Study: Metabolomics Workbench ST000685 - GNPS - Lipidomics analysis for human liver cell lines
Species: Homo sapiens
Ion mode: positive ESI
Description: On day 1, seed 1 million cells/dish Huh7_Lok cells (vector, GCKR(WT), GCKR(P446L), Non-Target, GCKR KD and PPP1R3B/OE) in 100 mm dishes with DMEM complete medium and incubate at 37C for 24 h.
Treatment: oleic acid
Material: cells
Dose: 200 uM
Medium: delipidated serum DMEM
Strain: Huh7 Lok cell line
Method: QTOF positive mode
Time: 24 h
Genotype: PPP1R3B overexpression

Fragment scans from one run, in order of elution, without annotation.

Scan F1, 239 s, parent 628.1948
<peaks>
223.062 26
266.996 12
281.051 17
341.018 28
355.069 96
371.100 100
429.087 16
445.117 31
593.159 11
628.191 49
</peaks>

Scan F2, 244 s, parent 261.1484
<peaks>
98.975 100
99.979 17
140.001 28
141.006 28
149.024 43
149.068 16
158.993 16
159.016 16
159.030 22
177.045 55
</peaks>

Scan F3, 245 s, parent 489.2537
<peaks>
160.989 9
204.980 24
222.989 9
264.998 5
273.115 10
317.104 50
335.115 25
353.127 8
377.127 18
489.252 100
</peaks>

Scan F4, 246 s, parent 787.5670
<peaks>
173.041 3
184.072 6
285.166 8
397.291 79
415.301 12
787.568 100
</peaks>

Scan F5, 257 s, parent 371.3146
<peaks>
71.096 12
101.060 23
111.045 23
129.055 100
147.063 38
241.178 28
259.190 24
267.002 16
354.343 19
371.318 53
</peaks>

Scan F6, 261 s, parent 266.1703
<peaks>
115.078 6
121.027 5
122.031 5
149.023 70
150.027 88
165.004 3
180.894 3
206.091 10
249.175 13
266.172 100
</peaks>

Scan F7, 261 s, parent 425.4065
<peaks>
88.114 5
169.169 10
170.153 40
187.181 8
281.297 24
282.278 59
299.305 11
338.089 5
338.340 7
425.411 100
</peaks>

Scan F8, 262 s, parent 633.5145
<peaks>
362.289 2
375.297 4
445.379 2
502.441 1
531.450 13
545.466 39
559.476 2
573.499 2
615.503 10
633.516 100
</peaks>

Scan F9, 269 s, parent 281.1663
<peaks>
121.028 4
123.034 4
149.022 64
150.025 77
151.027 100
205.088 3
206.088 4
207.089 15
281.164 16
</peaks>

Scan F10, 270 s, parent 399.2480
<peaks>
199.072 10
255.191 13
256.959 20
299.159 33
338.343 10
338.967 86
339.345 46
356.976 13
382.372 11
399.252 100
</peaks>

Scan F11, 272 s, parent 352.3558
<peaks>
74.098 15
83.075 3
100.075 1
109.100 1
127.084 1
334.319 3
335.296 7
352.358 100
</peaks>

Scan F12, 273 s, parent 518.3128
<peaks>
159.064 7
180.978 17
227.139 3
359.163 4
360.324 85
381.300 6
458.289 12
473.322 3
483.365 3
518.311 100
</peaks>

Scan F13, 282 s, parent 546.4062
<peaks>
59.066 1
74.098 8
74.106 3
284.326 2
291.227 2
383.283 3
417.257 1
511.395 9
529.374 14
546.408 100
</peaks>

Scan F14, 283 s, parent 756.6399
<peaks>
184.073 11
284.331 100
615.496 9
697.485 6
756.640 89
</peaks>

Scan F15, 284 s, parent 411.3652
<peaks>
81.074 6
109.104 5
149.134 8
191.191 7
193.163 4
203.178 8
323.315 9
351.217 5
393.350 16
411.363 100
</peaks>

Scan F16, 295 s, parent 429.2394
<peaks>
88.112 2
165.087 4
229.165 1
388.352 2
412.345 1
429.240 100
</peaks>

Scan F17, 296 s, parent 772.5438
<peaks>
146.983 1
184.073 13
415.235 1
522.346 1
587.507 2
589.482 8
713.470 8
754.539 12
770.067 1
772.547 100
</peaks>

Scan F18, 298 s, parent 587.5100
<peaks>
250.177 100
487.320 5
501.375 4
587.512 95
</peaks>

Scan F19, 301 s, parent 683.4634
<peaks>
59.062 7
264.266 2
265.274 2
500.440 7
545.292 4
579.534 2
623.275 4
623.306 5
624.442 2
683.461 100
</peaks>

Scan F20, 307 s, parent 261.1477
<peaks>
56.966 18
98.976 100
140.001 27
141.004 34
158.999 11
159.033 24
160.003 18
160.035 28
177.044 6
201.059 21
</peaks>

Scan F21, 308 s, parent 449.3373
<peaks>
59.062 88
449.333 100
</peaks>

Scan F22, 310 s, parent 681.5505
<peaks>
468.476 2
474.469 2
492.482 1
498.486 16
622.478 30
681.552 100
</peaks>

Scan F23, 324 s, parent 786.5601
<peaks>
184.072 65
599.501 4
600.511 8
601.517 100
627.534 5
645.549 18
701.555 4
726.494 3
728.520 29
768.532 4
</peaks>

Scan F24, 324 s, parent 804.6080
<peaks>
184.073 27
185.076 4
186.077 2
413.270 3
414.267 2
621.485 2
717.449 2
743.476 1
786.583 2
804.607 100
</peaks>

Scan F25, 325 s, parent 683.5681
<peaks>
184.073 1
494.489 5
500.499 18
624.492 32
683.566 100
</peaks>

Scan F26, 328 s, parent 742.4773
<peaks>
162.955 3
184.073 11
521.456 2
543.439 2
559.412 2
601.516 3
667.432 2
683.405 20
740.121 1
742.479 100
</peaks>

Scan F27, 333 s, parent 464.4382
<peaks>
171.137 13
236.237 14
252.268 5
264.269 57
429.376 5
446.369 12
446.435 6
447.347 8
447.423 14
464.443 100
</peaks>

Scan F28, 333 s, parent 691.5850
<peaks>
184.073 100
185.076 31
186.077 13
413.268 4
673.553 3
</peaks>

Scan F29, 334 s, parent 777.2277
<peaks>
146.982 7
184.073 14
340.293 7
355.070 7
572.474 10
593.455 17
594.456 100
717.441 10
718.450 99
777.233 32
</peaks>

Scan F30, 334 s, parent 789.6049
<peaks>
86.097 4
184.072 10
185.076 2
604.528 8
718.541 4
730.536 3
731.538 16
752.522 4
761.443 2
789.610 100
</peaks>

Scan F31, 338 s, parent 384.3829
<peaks>
59.052 5
280.299 3
282.315 10
293.177 15
298.313 3
311.191 5
326.342 4
366.373 9
367.359 3
384.383 100
</peaks>

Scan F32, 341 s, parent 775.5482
<peaks>
184.072 12
339.289 74
589.518 3
590.520 24
603.533 3
634.489 3
716.490 4
739.522 3
757.534 5
775.557 100
</peaks>

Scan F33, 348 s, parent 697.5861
<peaks>
508.506 4
514.461 2
514.516 18
599.505 4
638.450 2
638.511 31
638.533 6
662.438 7
680.459 5
697.584 100
</peaks>

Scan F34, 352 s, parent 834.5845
<peaks>
184.073 20
563.357 5
576.365 1
647.454 5
649.516 5
675.449 3
676.452 7
692.449 3
752.515 2
834.582 100
</peaks>

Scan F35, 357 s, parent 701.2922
<peaks>
184.073 100
265.273 4
521.503 5
539.521 7
560.473 20
589.519 4
603.539 17
683.474 7
683.550 8
683.577 5
</peaks>

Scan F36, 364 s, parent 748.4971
<peaks>
146.984 2
184.074 33
185.076 9
556.499 9
563.505 11
607.473 14
717.583 3
718.597 5
730.607 4
748.499 100
</peaks>

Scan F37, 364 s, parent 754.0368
<peaks>
146.982 16
184.073 15
549.488 31
571.471 72
695.464 100
752.096 4
</peaks>

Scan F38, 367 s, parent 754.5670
<peaks>
146.981 17
184.073 9
549.487 29
571.469 73
695.461 100
752.104 4
</peaks>

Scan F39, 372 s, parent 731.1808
<peaks>
184.073 100
185.077 12
198.088 4
</peaks>

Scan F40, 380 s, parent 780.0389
<peaks>
146.982 13
184.073 4
575.503 22
597.485 82
721.477 100
778.035 5
</peaks>

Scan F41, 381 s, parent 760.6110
<peaks>
125.000 6
184.073 100
185.076 57
186.077 31
758.123 9
</peaks>

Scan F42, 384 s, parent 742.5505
<peaks>
313.273 4
314.277 7
599.505 9
600.507 15
601.511 100
</peaks>

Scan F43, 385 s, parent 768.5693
<peaks>
339.288 4
340.292 5
341.296 3
563.502 4
579.534 22
585.484 12
625.519 8
626.521 13
627.526 100
709.477 16
</peaks>

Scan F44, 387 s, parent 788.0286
<peaks>
164.007 11
184.073 58
185.076 21
186.077 18
187.080 4
603.533 30
625.516 13
647.500 100
665.509 4
745.477 50
</peaks>

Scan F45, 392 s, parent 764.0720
<peaks>
164.008 5
579.534 100
601.517 6
623.501 42
721.477 11
</peaks>

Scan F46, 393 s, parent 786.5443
<peaks>
125.000 4
184.073 100
185.076 49
186.078 22
784.055 9
</peaks>

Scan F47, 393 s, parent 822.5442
<peaks>
162.954 6
184.073 100
185.077 8
186.078 5
605.549 3
639.476 5
763.466 66
</peaks>

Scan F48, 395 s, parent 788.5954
<peaks>
164.008 2
184.073 16
185.076 5
186.078 5
603.534 9
625.518 2
647.499 16
745.479 7
784.583 2
788.598 100
</peaks>

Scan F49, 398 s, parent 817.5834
<peaks>
184.072 8
631.564 13
632.567 100
675.534 7
676.537 96
734.568 25
757.548 5
</peaks>

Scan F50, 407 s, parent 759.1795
<peaks>
184.073 100
185.076 12
</peaks>

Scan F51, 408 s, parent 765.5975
<peaks>
184.073 12
185.077 7
186.077 9
187.081 4
579.529 2
580.538 13
624.508 7
625.517 3
722.487 3
765.599 100
</peaks>

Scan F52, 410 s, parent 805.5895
<peaks>
184.072 30
504.344 100
505.347 13
577.517 9
603.534 25
664.446 23
664.946 11
666.282 7
765.472 11
786.602 22
</peaks>

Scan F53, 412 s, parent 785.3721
<peaks>
184.073 100
185.076 12
</peaks>

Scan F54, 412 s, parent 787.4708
<peaks>
86.098 4
125.000 8
184.073 100
184.957 8
185.075 29
523.359 3
785.070 14
</peaks>

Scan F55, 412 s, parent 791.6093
<peaks>
184.073 15
185.076 9
186.077 7
187.081 2
606.553 9
650.522 10
651.534 27
748.500 4
787.606 4
791.615 100
</peaks>

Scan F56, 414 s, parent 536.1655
<peaks>
147.065 11
221.084 11
281.050 87
299.062 22
326.965 13
341.016 11
415.036 20
503.106 41
519.140 30
536.165 100
</peaks>

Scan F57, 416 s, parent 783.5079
<peaks>
146.981 13
184.073 100
578.521 19
599.497 10
600.504 57
628.537 42
642.549 20
724.495 88
740.464 12
783.510 71
</peaks>

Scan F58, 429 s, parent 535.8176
<peaks>
252.268 10
253.272 11
264.268 92
265.272 100
282.279 16
283.282 18
505.516 8
517.516 23
</peaks>

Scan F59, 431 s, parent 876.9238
<peaks>
340.394 100
537.535 12
876.922 83
</peaks>

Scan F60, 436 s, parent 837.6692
<peaks>
184.072 100
185.076 12
559.515 13
652.536 10
653.537 6
654.542 13
777.531 3
778.533 17
</peaks>

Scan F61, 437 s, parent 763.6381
<peaks>
125.000 5
184.073 100
185.076 37
761.142 9
</peaks>

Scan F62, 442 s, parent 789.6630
<peaks>
86.098 3
125.000 7
184.073 100
185.075 43
525.375 3
787.081 14
</peaks>

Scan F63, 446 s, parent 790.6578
<peaks>
124.999 3
184.073 100
185.076 43
186.077 18
788.070 7
</peaks>

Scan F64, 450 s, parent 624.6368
<peaks>
88.113 32
283.262 6
339.289 3
352.294 2
381.297 4
537.535 12
547.470 3
589.504 5
606.610 4
624.638 100
</peaks>

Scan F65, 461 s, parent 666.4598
<peaks>
102.128 28
282.281 11
310.311 8
497.271 12
498.280 10
554.338 13
565.568 100
610.402 21
648.629 43
666.460 26
</peaks>

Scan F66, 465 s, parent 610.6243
<peaks>
282.279 4
311.258 14
313.274 36
337.273 13
339.289 29
565.567 28
571.575 5
575.503 100
593.516 4
610.623 10
</peaks>

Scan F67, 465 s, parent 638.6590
<peaks>
311.296 9
337.275 12
338.278 19
339.288 45
340.293 59
341.296 42
565.570 10
603.526 100
621.538 18
638.652 22
</peaks>

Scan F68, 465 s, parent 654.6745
<peaks>
88.113 16
89.116 5
311.315 3
338.277 2
339.290 2
565.565 6
566.578 8
567.568 14
567.601 2
654.679 100
</peaks>

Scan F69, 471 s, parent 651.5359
<peaks>
266.281 1
284.294 2
313.273 1
339.291 3
365.312 1
381.300 2
382.302 3
615.632 3
633.638 23
651.537 100
</peaks>

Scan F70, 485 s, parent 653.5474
<peaks>
88.112 15
89.115 3
355.283 2
365.307 2
381.303 2
382.302 3
565.572 2
566.569 7
635.645 2
653.550 100
</peaks>

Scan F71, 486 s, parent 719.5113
<peaks>
321.210 38
339.220 12
347.222 2
377.235 5
599.470 2
659.490 54
719.514 100
</peaks>

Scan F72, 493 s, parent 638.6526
<peaks>
313.273 4
339.290 64
341.305 6
593.598 9
603.534 100
615.580 11
621.544 6
638.653 7
</peaks>

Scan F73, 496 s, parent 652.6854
<peaks>
59.062 7
88.113 32
327.290 12
339.288 45
353.305 39
365.304 7
565.566 10
617.549 100
634.649 36
635.560 10
</peaks>

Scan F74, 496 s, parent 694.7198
<peaks>
102.128 25
309.279 2
309.324 2
310.312 4
311.293 2
327.336 2
579.534 35
593.598 21
595.599 1
694.714 100
</peaks>

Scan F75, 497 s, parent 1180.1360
<peaks>
587.548 58
615.579 68
1180.139 100
</peaks>

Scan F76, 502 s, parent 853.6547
<peaks>
162.955 1
184.073 1
423.384 1
424.387 1
670.591 1
711.624 1
712.633 14
793.527 3
794.584 14
853.658 100
</peaks>

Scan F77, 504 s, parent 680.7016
<peaks>
88.113 21
381.300 14
495.264 2
551.331 2
593.599 9
603.541 4
607.396 3
663.457 12
670.612 3
680.705 100
</peaks>

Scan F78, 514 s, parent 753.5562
<peaks>
600.507 5
671.560 100
671.612 8
693.533 5
</peaks>

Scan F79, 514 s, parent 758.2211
<peaks>
184.073 3
221.084 4
281.051 17
299.062 4
341.018 8
355.070 8
415.037 6
429.089 10
503.108 15
758.224 100
</peaks>

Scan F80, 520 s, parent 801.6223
<peaks>
184.072 6
519.367 2
522.596 15
523.601 34
741.570 2
801.622 100
</peaks>

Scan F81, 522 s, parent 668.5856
<peaks>
282.278 13
283.263 15
311.297 19
369.302 29
395.316 33
577.521 30
632.628 13
633.578 24
650.645 100
668.580 62
</peaks>

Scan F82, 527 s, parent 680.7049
<peaks>
88.113 23
339.284 2
355.318 3
495.267 8
551.331 7
593.600 11
607.390 11
645.581 13
663.456 30
680.704 100
</peaks>

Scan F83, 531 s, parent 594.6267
<peaks>
59.062 13
309.326 32
310.310 100
310.329 38
311.314 97
327.337 34
328.340 37
338.342 5
536.577 28
576.596 12
</peaks>

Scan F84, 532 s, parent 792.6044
<peaks>
88.112 6
184.074 1
493.391 4
603.532 2
607.566 2
651.536 9
732.590 2
733.549 1
749.623 2
792.608 100
</peaks>

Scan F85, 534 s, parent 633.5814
<peaks>
252.268 10
253.271 7
264.268 100
265.272 79
282.279 16
283.282 13
603.626 8
615.626 33
631.592 4
</peaks>

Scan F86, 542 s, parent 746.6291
<peaks>
184.073 19
339.290 18
355.416 22
423.348 26
447.385 18
605.545 34
629.551 23
711.630 28
729.639 16
746.626 100
</peaks>

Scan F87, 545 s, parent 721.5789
<peaks>
340.286 1
397.275 11
423.382 1
451.216 1
580.531 1
686.616 9
704.551 1
704.644 1
719.258 1
721.577 100
</peaks>

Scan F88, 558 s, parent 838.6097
<peaks>
419.246 11
521.456 8
547.475 7
549.489 15
565.482 10
577.518 65
761.506 8
773.543 13
778.589 96
838.622 100
</peaks>

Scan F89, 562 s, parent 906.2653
<peaks>
221.083 3
281.050 4
295.103 1
341.017 4
355.070 12
415.035 1
429.088 19
503.107 2
889.233 1
906.260 100
</peaks>

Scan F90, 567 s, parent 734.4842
<peaks>
184.071 100
185.078 5
272.925 7
575.509 35
576.502 5
603.532 32
604.539 10
609.251 5
717.618 4
734.481 48
</peaks>

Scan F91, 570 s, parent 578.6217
<peaks>
67.058 2
95.085 2
121.102 2
247.239 2
301.143 2
324.368 2
560.616 2
561.558 8
576.782 2
578.619 100
</peaks>

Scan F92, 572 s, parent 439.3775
<peaks>
57.075 6
71.085 1
321.225 5
379.137 1
421.388 5
439.377 100
</peaks>

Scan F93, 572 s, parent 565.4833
<peaks>
253.215 2
281.294 6
282.278 17
299.304 7
309.326 8
310.310 21
327.336 7
547.558 1
563.729 1
565.482 100
</peaks>

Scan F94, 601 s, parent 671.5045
<peaks>
161.135 2
197.080 13
301.193 3
311.264 2
351.299 2
371.229 1
487.424 3
589.475 5
653.482 1
671.505 100
</peaks>

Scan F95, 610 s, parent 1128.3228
<peaks>
221.083 2
281.051 4
295.103 2
355.071 11
369.125 2
429.089 10
503.112 3
577.123 2
1111.302 3
1128.315 100
</peaks>

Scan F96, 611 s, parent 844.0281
<peaks>
509.459 43
535.474 23
537.492 21
545.457 20
547.468 20
549.488 30
563.504 37
573.486 38
575.502 100
577.511 22
</peaks>

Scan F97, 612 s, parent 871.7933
<peaks>
547.471 42
548.475 82
572.474 14
573.488 17
574.490 22
598.490 17
601.518 49
602.522 100
604.537 12
854.730 24
</peaks>

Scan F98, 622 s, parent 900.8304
<peaks>
575.502 37
576.507 37
577.511 36
600.508 14
601.519 100
603.534 60
629.547 26
630.555 19
631.557 26
883.771 27
</peaks>

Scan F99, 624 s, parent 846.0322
<peaks>
265.255 10
547.473 31
563.503 100
573.487 11
575.504 48
577.517 44
591.537 29
603.539 48
827.736 10
828.712 15
</peaks>

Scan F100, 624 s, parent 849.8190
<peaks>
549.489 63
550.492 100
551.503 9
552.508 16
575.505 37
576.508 72
577.520 48
578.523 91
604.540 41
832.749 7
</peaks>

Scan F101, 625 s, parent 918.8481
<peaks>
612.888 7
613.894 83
614.898 100
615.900 7
918.853 5
</peaks>

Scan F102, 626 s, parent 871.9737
<peaks>
548.474 9
549.486 24
573.486 57
575.504 33
589.518 27
601.516 27
603.534 100
629.550 10
853.764 24
855.749 10
</peaks>

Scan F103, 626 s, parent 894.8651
<peaks>
262.252 5
264.268 11
590.519 4
598.488 3
612.505 9
612.608 18
625.509 3
626.517 4
880.745 58
894.864 100
</peaks>

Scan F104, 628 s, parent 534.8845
<peaks>
83.088 22
225.224 21
264.268 72
282.319 51
284.329 100
296.334 30
</peaks>

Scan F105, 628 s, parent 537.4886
<peaks>
284.331 46
285.334 51
535.891 100
</peaks>

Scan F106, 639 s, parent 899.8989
<peaks>
529.497 19
575.501 20
576.506 26
577.518 18
600.512 19
603.535 100
628.534 15
629.550 26
885.794 83
899.899 47
</peaks>

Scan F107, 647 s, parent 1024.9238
<peaks>
88.113 16
603.544 3
625.515 3
629.549 4
677.543 5
703.564 10
985.822 91
1024.924 100
</peaks>

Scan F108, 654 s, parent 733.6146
<peaks>
184.072 11
185.075 2
365.305 1
369.351 1
382.361 2
391.319 1
445.369 1
716.644 1
731.268 2
733.613 100
</peaks>

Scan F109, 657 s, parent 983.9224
<peaks>
604.538 22
631.567 47
632.570 77
655.566 35
656.570 68
658.585 24
660.600 40
683.598 47
684.601 100
966.858 99
</peaks>

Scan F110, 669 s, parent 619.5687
<peaks>
592.790 1
594.682 42
619.566 100
</peaks>

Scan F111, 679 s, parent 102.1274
<peaks>
57.072 3
58.068 31
60.047 46
60.084 46
72.082 5
74.098 16
102.129 100
</peaks>

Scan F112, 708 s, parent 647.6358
<peaks>
57.071 1
71.088 1
71.092 1
85.101 1
149.021 1
565.500 1
587.762 1
587.830 1
647.632 100
</peaks>
